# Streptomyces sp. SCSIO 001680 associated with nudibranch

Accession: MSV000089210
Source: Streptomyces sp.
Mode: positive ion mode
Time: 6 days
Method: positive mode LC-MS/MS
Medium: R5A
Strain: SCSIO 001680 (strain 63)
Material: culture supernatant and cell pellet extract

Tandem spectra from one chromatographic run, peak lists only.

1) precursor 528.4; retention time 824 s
81.2 4
93.2 5
105.1 8
133.2 6
145.2 4
156.1 19
172.1 17
183.2 5
194.1 9
196.2 23
208.2 7
210.2 18
212.1 37
226.2 10
510.3 17
528.3 100

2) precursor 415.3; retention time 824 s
81.2 9
93.2 14
95.2 15
107.2 18
121.2 11
123.2 4
135.2 17
139.1 100
147.2 7
153.1 7
161.2 5
179.2 2
397.3 9
415.3 97

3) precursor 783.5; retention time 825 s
99.1 15
107.2 10
109.1 23
113.1 9
123.1 25
125.2 14
135.1 11
137.1 60
139.1 20
149.2 18
151.1 15
153.1 17
179.2 26
183.1 8
191.2 8
193.2 9
245.2 10
247.2 10
263.2 100
264.2 17
319.2 11
331.2 37
333.2 12
363.2 20
375.2 12
395.3 8
407.2 29
471.3 8
593.3 21
625.4 24
657.4 21
669.4 11
689.4 17
721.4 31
751.4 8
783.4 29

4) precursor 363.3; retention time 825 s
81.2 45
93.2 59
95.2 100
105.1 38
107.2 79
109.2 81
111.2 14
113.2 22
119.2 42
121.2 68
123.2 26
131.2 17
133.2 41
135.2 59
137.2 12
145.2 37
147.2 48
149.2 40
159.2 26
161.2 26
163.2 17
173.2 16
175.2 20
177.2 17
185.2 18
187.2 23
189.2 13
201.2 11
203.2 20
205.2 13
241.2 15
295.3 18
303.3 13
313.3 63
331.3 69
345.3 16

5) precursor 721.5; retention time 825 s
93.2 12
99.1 22
107.2 18
109.2 38
111.2 20
123.1 56
125.2 19
133.2 20
135.1 21
137.1 70
139.1 31
145.2 11
147.2 11
149.2 37
151.1 20
153.1 15
161.2 13
167.2 12
175.2 15
179.2 57
191.2 11
193.2 17
219.2 13
235.2 12
245.2 12
263.2 100
319.2 11
331.2 78
351.2 12
363.2 33
395.3 19
593.3 31
625.4 28
657.4 29
689.4 24
721.4 37

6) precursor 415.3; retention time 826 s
81.2 10
93.2 12
95.2 11
107.2 17
121.2 7
139.1 100
149.2 4
153.1 7
161.2 4
397.3 8
415.3 95

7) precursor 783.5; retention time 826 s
71.1 8
99.1 14
107.2 10
109.1 24
111.2 8
123.1 24
125.2 13
135.1 10
137.1 59
139.1 21
149.2 19
151.1 15
153.1 17
179.2 25
191.2 8
193.2 10
245.2 10
247.2 10
263.2 100
264.2 17
319.2 11
331.2 38
333.2 11
363.2 20
375.2 12
395.3 9
407.2 29
471.3 9
593.3 22
625.4 25
657.4 22
669.4 11
689.4 17
721.4 32
751.4 9
783.4 30

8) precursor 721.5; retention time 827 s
71.1 11
95.1 10
99.1 31
109.2 37
111.2 15
121.2 10
123.1 48
125.2 18
127.1 15
135.1 24
137.1 81
139.1 26
141.2 11
149.2 34
151.1 18
153.1 14
161.2 13
165.1 10
167.2 14
175.2 14
179.2 54
181.1 11
191.2 10
193.2 17
235.2 12
245.2 14
263.2 100
319.2 13
331.2 87
363.2 32
395.3 17
593.3 31
625.4 29
657.4 28
689.4 25
721.4 39

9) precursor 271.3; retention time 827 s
81.2 4
95.2 6
107.2 11
109.2 10
121.2 5
131.2 4
133.2 5
145.2 12
147.2 3
159.2 10
161.2 4
163.2 5
175.2 2
187.2 2
201.2 28
215.2 9
271.3 100

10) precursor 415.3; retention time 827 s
81.2 8
93.2 10
95.2 13
107.2 13
121.2 9
123.2 5
135.2 12
139.1 100
147.2 6
153.1 7
161.2 3
165.1 2
397.3 8
415.3 73

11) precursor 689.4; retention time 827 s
71.1 12
81.2 13
95.2 22
97.2 8
109.2 31
111.2 13
123.1 31
135.1 19
137.1 33
139.1 17
149.2 30
153.1 9
159.2 7
163.2 7
177.1 5
179.2 41
189.2 4
193.2 6
203.2 4
245.2 7
263.2 64
293.2 5
331.2 48
363.2 14
395.3 8
549.5 100
593.3 10
625.4 14

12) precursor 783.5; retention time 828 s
99.1 14
107.2 9
109.1 22
123.1 23
125.2 13
133.2 8
135.1 10
137.1 59
139.1 20
149.2 18
151.1 14
153.1 15
179.2 24
193.2 9
245.2 10
247.2 9
263.2 100
264.2 16
319.2 11
331.2 38
333.2 11
351.2 8
363.2 20
375.2 12
395.3 8
407.2 29
471.3 9
593.3 22
607.4 8
625.4 27
657.4 23
669.4 12
689.4 19
721.4 34
751.4 9
783.4 31

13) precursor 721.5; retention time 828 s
71.1 14
99.1 23
107.2 18
109.1 35
111.2 20
123.1 48
125.2 17
133.2 16
135.1 23
137.1 71
139.1 28
141.2 10
147.2 11
149.2 33
151.1 20
153.1 16
161.2 17
167.2 14
175.2 15
179.2 55
191.2 12
193.2 16
235.2 12
245.2 14
263.2 100
319.2 13
331.2 88
363.2 34
395.3 16
401.2 10
593.3 31
607.4 10
625.4 29
657.4 30
689.4 28
721.4 41

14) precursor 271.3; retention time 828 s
81.2 5
95.2 8
107.2 14
133.2 6
145.2 14
159.2 10
163.2 7
201.2 27
271.3 100

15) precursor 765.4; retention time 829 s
71.1 9
95.1 4
97.1 4
109.1 13
119.2 4
123.1 19
135.1 9
137.1 55
139.1 15
145.2 3
149.2 16
153.1 7
157.2 3
161.1 3
163.2 3
167.2 2
175.2 6
177.2 4
179.2 20
181.1 3
183.1 7
193.2 5
203.2 5
225.1 5
235.2 4
245.2 7
263.2 100
331.2 23
343.2 7
407.2 13
593.3 5
669.4 5
733.4 6
765.4 17

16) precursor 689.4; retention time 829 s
71.1 18
81.2 14
93.2 10
95.2 20
97.2 9
109.2 36
111.2 18
119.2 12
123.1 51
125.2 14
127.1 4
135.1 20
137.1 59
139.1 25
149.2 47
153.1 16
161.1 13
163.2 8
175.2 11
179.2 59
185.2 7
193.2 9
201.2 8
219.2 6
245.2 13
263.2 100
303.2 7
331.2 81
363.2 23
549.5 85
593.3 20
625.4 19
659.4 16

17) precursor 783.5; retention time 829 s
99.1 14
107.2 9
109.1 22
123.1 23
125.2 13
135.1 10
137.1 59
139.1 20
149.2 17
151.1 14
153.1 16
179.2 24
191.2 8
193.2 9
245.2 10
247.2 10
263.2 100
264.2 17
319.2 11
331.2 40
333.2 11
351.2 8
363.2 21
375.2 12
395.3 9
407.2 30
471.3 9
593.3 24
607.4 9
625.4 29
657.4 25
669.4 14
689.4 21
721.4 37
751.4 10
783.4 34

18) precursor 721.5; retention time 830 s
71.1 13
99.1 22
107.2 17
109.1 31
111.2 18
123.1 50
125.2 16
127.1 10
133.2 15
135.1 20
137.1 73
139.1 25
141.2 10
149.2 33
151.1 16
153.1 15
161.1 13
167.2 12
175.2 12
179.2 52
191.2 11
193.2 16
235.2 10
245.2 16
263.2 100
319.2 12
331.2 85
351.2 11
363.2 34
395.3 16
593.3 31
607.4 13
625.4 32
657.4 25
689.4 25
721.4 36

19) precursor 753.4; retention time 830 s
107.2 13
109.1 21
111.2 12
123.1 27
125.2 13
135.1 16
137.1 100
139.1 19
147.2 9
149.2 39
151.1 10
153.1 37
159.2 8
161.1 9
175.2 12
179.2 14
189.1 14
193.2 12
201.2 10
225.1 14
263.2 32
265.2 16
285.2 16
303.2 40
331.2 11
361.3 13
407.2 9
415.3 18
595.4 29
627.4 16
641.4 9
659.4 47
691.4 12
703.4 16
721.4 23
753.4 11

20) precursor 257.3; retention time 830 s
71.2 8
89.1 15
103.2 15
117.2 5
149.2 4
257.3 100

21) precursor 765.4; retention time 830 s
71.1 9
99.1 6
109.2 16
119.2 3
123.1 17
125.2 7
135.1 8
137.1 49
139.1 13
145.2 5
147.2 3
149.2 19
151.1 9
153.1 5
159.2 4
163.2 3
175.2 6
179.2 16
183.1 6
189.1 4
191.2 6
193.2 3
203.2 5
219.2 4
225.1 6
245.2 8
263.2 100
331.2 18
343.2 7
407.2 10
439.2 12
471.3 8
593.3 5
669.4 4
733.4 7
765.4 17

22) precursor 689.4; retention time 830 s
71.1 24
81.2 12
93.2 13
95.2 20
109.2 41
110.2 5
111.2 20
119.2 9
123.1 48
125.2 15
135.1 25
137.1 66
139.1 24
145.2 11
149.2 56
153.1 15
159.2 14
163.2 8
167.2 10
175.2 10
179.2 58
185.2 8
193.2 11
201.2 9
219.2 6
245.2 9
263.2 100
293.2 6
303.2 6
331.2 98
363.2 22
395.3 10
549.5 85
593.3 24
625.4 26
659.4 16

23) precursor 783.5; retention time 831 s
99.1 14
107.2 9
109.1 22
123.1 24
125.2 13
135.1 10
137.1 58
139.1 20
149.2 17
151.1 14
153.1 16
179.2 24
193.2 10
245.2 10
247.2 10
263.2 100
264.2 17
319.2 12
331.2 39
333.2 11
363.2 20
375.2 12
395.3 8
407.2 29
471.3 9
593.3 24
607.4 9
625.4 28
626.4 11
657.4 25
669.4 13
689.4 20
721.4 36
722.5 18
751.4 10
783.4 33

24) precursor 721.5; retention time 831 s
71.1 17
95.1 10
99.1 25
107.2 19
109.2 36
111.2 17
123.1 59
125.2 18
127.1 13
133.2 18
135.1 21
137.1 82
139.1 27
149.2 38
151.1 21
153.1 17
161.2 13
167.2 13
175.2 14
179.2 57
181.1 11
191.2 11
193.2 17
235.2 11
245.2 16
263.2 100
319.2 13
331.2 87
363.2 33
395.3 19
593.3 30
607.4 11
625.4 31
657.4 28
689.4 25
721.4 36

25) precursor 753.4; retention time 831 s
71.1 14
95.1 5
97.1 6
109.1 28
111.2 14
123.2 25
125.2 13
135.1 17
137.1 100
139.1 23
145.2 9
149.2 42
151.1 9
153.1 27
159.2 9
163.2 10
175.2 8
179.2 20
189.1 13
193.2 12
195.2 8
225.1 13
245.2 8
263.2 83
303.2 33
331.2 23
361.3 10
407.2 13
415.3 12
595.4 25
627.4 17
659.4 40
691.4 12
703.4 13
721.4 19
753.4 10

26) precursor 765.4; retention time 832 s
71.1 7
81.2 3
97.1 5
109.2 16
123.1 16
125.2 8
135.1 7
137.1 54
139.1 16
149.2 19
153.1 6
161.1 4
165.1 4
175.2 6
177.2 5
179.2 18
183.1 7
193.2 6
203.2 5
225.1 8
263.2 100
331.2 22
343.2 6
407.2 12
439.2 15
471.3 8
593.3 4
733.4 8
765.4 21

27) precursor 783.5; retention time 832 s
99.1 15
107.2 9
109.1 23
111.2 8
123.1 23
125.2 13
135.1 10
137.1 58
139.1 21
149.2 18
151.1 15
153.1 16
179.2 24
183.1 8
193.2 9
245.2 10
247.2 10
263.2 100
264.2 16
319.2 11
331.2 38
333.2 11
363.2 20
375.2 12
395.3 8
407.2 29
471.3 9
593.3 23
607.4 8
625.4 27
657.4 24
669.4 13
689.4 19
721.5 35
751.4 9
783.4 33

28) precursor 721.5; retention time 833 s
71.1 12
99.1 25
107.2 19
109.2 35
111.2 16
119.2 10
123.1 57
125.2 18
127.1 12
133.2 17
135.1 25
137.1 75
139.1 29
149.2 42
151.1 20
153.1 17
155.1 11
161.2 14
167.2 14
175.2 13
179.2 57
191.2 12
193.2 16
235.2 11
245.2 14
263.2 100
319.2 15
331.2 83
363.2 36
395.3 18
593.3 30
607.4 11
625.4 31
657.4 31
689.4 25
721.4 37

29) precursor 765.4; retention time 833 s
71.1 10
99.1 4
107.2 9
109.2 13
111.2 9
123.1 17
125.2 7
135.1 5
137.1 54
139.1 12
149.2 16
155.1 4
159.2 5
165.1 4
175.2 5
179.2 22
183.1 7
193.2 5
201.2 4
215.2 3
225.1 5
245.2 7
263.2 100
331.2 21
343.2 6
375.2 8
439.2 16
471.3 8
669.4 6
701.4 6
765.4 18

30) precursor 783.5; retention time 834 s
99.1 14
107.2 10
109.1 23
111.2 8
123.1 23
125.2 13
133.2 8
135.1 10
137.1 58
139.1 20
149.2 18
151.1 14
153.1 16
179.2 24
193.2 9
245.2 10
247.2 10
263.2 100
264.2 17
319.2 12
331.2 39
333.2 11
363.2 20
375.2 12
395.3 8
407.2 29
471.3 9
593.3 23
607.4 8
625.4 28
657.4 24
669.4 13
689.4 20
721.5 35
751.4 10
783.5 32

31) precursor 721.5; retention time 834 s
71.1 13
99.1 25
107.2 20
109.2 39
111.2 19
123.1 51
125.2 17
133.2 16
135.1 23
137.1 69
139.1 28
141.2 11
147.2 12
149.2 39
151.1 21
153.1 16
161.2 16
167.2 13
175.2 16
179.2 54
181.1 10
193.2 17
235.2 12
245.2 15
261.2 10
263.2 100
319.2 15
331.2 87
363.2 35
395.3 18
593.3 31
607.4 12
625.4 33
657.4 31
689.4 25
721.4 37

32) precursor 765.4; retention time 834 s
71.1 11
99.1 6
109.2 14
111.2 7
123.2 16
125.2 7
135.1 8
137.1 59
139.1 15
145.2 4
149.2 18
151.1 8
155.1 5
159.2 5
163.2 4
175.2 6
177.1 5
179.2 19
183.1 8
193.2 6
203.2 6
217.2 3
219.2 4
225.1 6
245.2 5
263.2 100
331.2 21
343.2 7
407.2 11
439.2 13
471.3 9
593.4 4
669.4 5
701.4 6
733.4 8
765.4 20

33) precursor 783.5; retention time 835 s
99.1 14
107.2 9
109.1 23
123.1 24
125.2 13
135.1 10
137.1 57
139.1 20
149.2 18
151.1 14
153.1 16
179.2 24
183.1 8
193.2 9
245.2 10
247.2 11
263.2 100
264.2 16
319.2 11
331.2 40
333.2 11
363.2 20
375.2 13
395.3 9
407.2 30
471.3 9
593.3 24
607.4 8
625.4 28
626.4 12
657.4 25
669.4 13
689.4 21
721.4 37
751.4 10
783.4 34

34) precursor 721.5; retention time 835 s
71.1 12
95.1 10
99.1 23
107.2 18
109.1 32
111.2 17
123.1 52
125.2 16
133.2 16
135.1 22
137.1 72
139.1 27
147.2 10
149.2 33
151.1 17
153.1 13
155.1 9
161.2 15
167.2 12
175.2 15
179.2 48
191.2 12
193.2 15
245.2 12
261.2 10
263.2 100
319.2 11
331.2 79
363.2 34
395.3 17
593.3 28
607.4 12
625.4 29
657.4 28
689.4 25
721.4 35

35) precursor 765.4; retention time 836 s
71.1 10
95.1 3
99.1 6
109.2 13
123.1 16
125.2 7
135.1 6
137.1 49
139.1 17
145.2 5
149.2 16
151.1 7
153.1 4
159.2 5
163.2 5
175.2 6
179.2 21
183.1 6
191.2 5
193.2 4
201.2 4
219.2 4
225.1 5
245.2 6
263.2 100
331.2 19
343.2 8
351.2 3
375.2 6
407.2 10
439.2 11
471.3 8
593.3 5
669.4 6
733.4 7
765.4 17

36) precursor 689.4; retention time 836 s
71.1 26
81.2 9
93.2 9
95.2 12
109.1 39
113.1 3
119.2 7
123.1 47
125.2 12
135.1 19
137.1 54
139.1 30
149.2 53
153.1 15
159.2 11
163.2 6
167.2 11
175.2 10
179.2 75
185.2 7
193.2 11
203.2 6
245.2 9
263.2 100
331.2 95
363.2 21
395.3 13
549.5 33
593.3 19
607.4 10
625.4 22
689.4 9

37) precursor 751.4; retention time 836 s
71.1 15
95.1 5
97.1 4
109.2 16
123.1 17
135.1 8
137.1 29
139.1 22
149.2 17
159.2 4
179.2 20
191.2 8
203.2 3
245.2 5
263.2 100
331.2 26
407.2 19
669.4 7

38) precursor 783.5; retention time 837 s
99.1 14
107.2 10
109.1 23
123.1 23
125.2 13
135.1 9
137.1 57
139.1 19
149.2 18
151.1 14
153.1 16
179.2 24
245.2 10
247.2 10
263.2 100
264.2 16
319.2 11
331.2 39
333.2 11
363.2 20
375.2 12
407.2 30
593.3 26
594.3 10
607.4 9
625.4 31
626.4 13
657.4 27
658.4 12
669.4 15
689.4 23
690.4 10
721.4 42
722.5 20
751.4 11
783.4 38

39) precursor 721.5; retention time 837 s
71.1 12
99.1 23
107.2 19
109.1 34
111.2 15
123.1 51
125.2 19
127.1 11
133.2 15
135.1 21
137.1 73
139.1 27
145.2 10
149.2 34
151.1 17
153.1 18
161.2 14
167.2 12
175.2 14
179.2 56
193.2 15
235.2 11
245.2 13
261.2 11
263.2 100
319.2 12
331.2 84
363.2 41
395.3 18
401.2 10
593.3 33
607.4 12
625.4 32
657.4 31
689.4 23
721.4 36

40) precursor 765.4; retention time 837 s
71.1 9
99.1 5
109.2 15
111.2 7
119.2 3
123.1 19
125.2 7
135.1 7
137.1 53
139.1 15
149.2 19
151.1 7
153.1 5
159.2 5
175.2 5
179.2 18
183.1 7
191.2 4
193.2 5
203.2 4
219.2 5
225.1 5
245.2 7
263.2 100
331.2 22
343.2 8
363.2 4
375.2 9
407.2 10
439.2 12
471.3 10
625.4 4
669.4 5
701.4 4
733.4 6
765.4 16
